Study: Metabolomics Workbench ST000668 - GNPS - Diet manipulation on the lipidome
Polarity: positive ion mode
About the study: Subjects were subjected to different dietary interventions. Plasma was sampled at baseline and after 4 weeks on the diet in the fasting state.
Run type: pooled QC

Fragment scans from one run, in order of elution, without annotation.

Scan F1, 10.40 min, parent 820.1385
495.437; 110
523.470; 1000
551.501; 456
579.530; 79
796.735; 802

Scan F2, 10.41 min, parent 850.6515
549.484; 269
550.489; 389
551.494; 669
552.504; 336
553.508; 317
575.500; 433
576.504; 730
577.507; 1000
578.520; 184
579.523; 216
603.531; 63
604.536; 84
605.539; 111
833.746; 47

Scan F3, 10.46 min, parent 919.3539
612.885; 44
613.890; 558
614.893; 774
615.899; 59
919.352; 1000

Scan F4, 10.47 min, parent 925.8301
287.237; 100
577.518; 346
578.522; 402
603.534; 770
604.538; 1000
623.501; 154
624.505; 222
625.518; 312
626.521; 420
627.534; 185
628.537; 242
651.533; 180
652.538; 253
908.777; 643

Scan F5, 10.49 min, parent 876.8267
575.502; 265
576.505; 726
577.510; 1000
578.520; 656
579.524; 662
601.518; 206
602.521; 745
603.525; 940
604.537; 82
605.540; 101
859.765; 248
873.978; 48

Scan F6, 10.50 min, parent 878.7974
575.500; 55
576.505; 172
577.511; 316
578.519; 304
579.524; 321
580.527; 71
581.530; 41
601.517; 39
602.521; 154
603.526; 261
604.531; 142
605.536; 124
876.790; 79
878.801; 1000

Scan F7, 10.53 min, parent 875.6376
263.237; 56
563.501; 50
575.500; 690
576.503; 1000
577.515; 754
578.518; 910
601.516; 736
602.519; 987
603.535; 83
604.534; 179
836.765; 82
840.748; 61
858.758; 381
872.978; 72

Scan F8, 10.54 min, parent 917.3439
601.516; 89
603.531; 70
611.877; 52
612.883; 675
613.891; 408
614.893; 32
917.341; 1000

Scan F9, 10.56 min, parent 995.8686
612.879; 47
917.343; 67
941.821; 133
970.875; 1000
984.892; 829
985.413; 75
995.875; 100

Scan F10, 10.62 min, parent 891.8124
549.487; 66
551.503; 580
577.517; 1000
891.809; 208

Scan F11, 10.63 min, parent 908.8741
549.484; 43
551.500; 438
577.517; 958
591.528; 103
592.536; 161
603.526; 63
604.533; 128
605.546; 43
626.515; 50
891.811; 1000

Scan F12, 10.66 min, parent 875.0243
369.351; 799
551.501; 49
575.502; 913
577.517; 905
579.530; 42
601.517; 1000
603.533; 101
666.615; 196
673.590; 256
857.756; 85
